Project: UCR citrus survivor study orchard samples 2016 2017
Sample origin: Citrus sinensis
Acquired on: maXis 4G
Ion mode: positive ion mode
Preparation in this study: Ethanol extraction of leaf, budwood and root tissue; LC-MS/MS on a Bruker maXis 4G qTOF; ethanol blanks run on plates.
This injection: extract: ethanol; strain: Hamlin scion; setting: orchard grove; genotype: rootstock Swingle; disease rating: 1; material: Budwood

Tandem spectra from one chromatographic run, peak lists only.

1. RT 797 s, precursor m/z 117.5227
94.945:100
115.965:94
75.064:61

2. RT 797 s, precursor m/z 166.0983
166.100:100
124.087:39
83.060:16
125.082:12
82.945:9
126.079:9
135.965:8
80.946:6
139.125:6
148.109:6

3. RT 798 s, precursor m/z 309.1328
309.131:100
142.902:28
82.944:21
90.976:20
161.092:15
270.846:13
307.267:9
80.950:9
158.918:9
240.966:9
266.151:8
258.907:7
242.841:5

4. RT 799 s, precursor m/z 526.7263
190.902:100
208.913:49
191.904:19
192.904:17
358.808:16
523.591:15
299.094:11
138.043:11
160.961:9
193.907:9
378.814:9
443.189:9
206.915:9
211.034:9
293.826:9
342.870:9
256.993:8
480.746:8
263.121:8
342.779:8
320.806:7
423.817:7

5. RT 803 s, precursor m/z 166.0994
166.099:100
125.085:29
124.086:21
125.071:18
83.058:7
109.073:6
137.108:5
149.071:5

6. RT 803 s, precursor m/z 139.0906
124.109:100
119.957:62
111.044:59
97.079:51
121.053:51
115.966:49
116.974:49
80.953:41
97.038:35

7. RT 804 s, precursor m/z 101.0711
101.072:100
98.007:12

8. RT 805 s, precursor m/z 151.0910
109.074:100
110.078:78
133.972:78
132.098:61
82.941:53
111.056:36

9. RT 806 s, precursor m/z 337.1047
337.102:100
294.970:14
299.188:13
229.090:11
249.100:9
209.894:9
299.130:8
198.863:7
300.022:7

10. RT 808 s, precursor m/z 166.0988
166.100:100
124.089:40
148.087:27
125.087:13
111.069:12
147.100:11
105.049:10
123.062:9
151.068:8
82.944:7
150.059:7
82.054:7
144.944:5
123.095:4
149.104:4

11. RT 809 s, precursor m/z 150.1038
150.103:100
80.944:10
125.072:9
109.076:7
136.096:7
139.925:4
109.037:3

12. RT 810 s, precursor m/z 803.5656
803.564:100
521.307:5
523.320:5
339.295:3
522.314:3
602.520:2
185.045:2
149.088:2
603.518:2
524.331:2
636.983:2
184.885:2
266.255:2
800.029:2
340.294:2
338.275:1
409.131:1
121.101:1
740.692:1
157.148:1
337.275:1
637.479:1
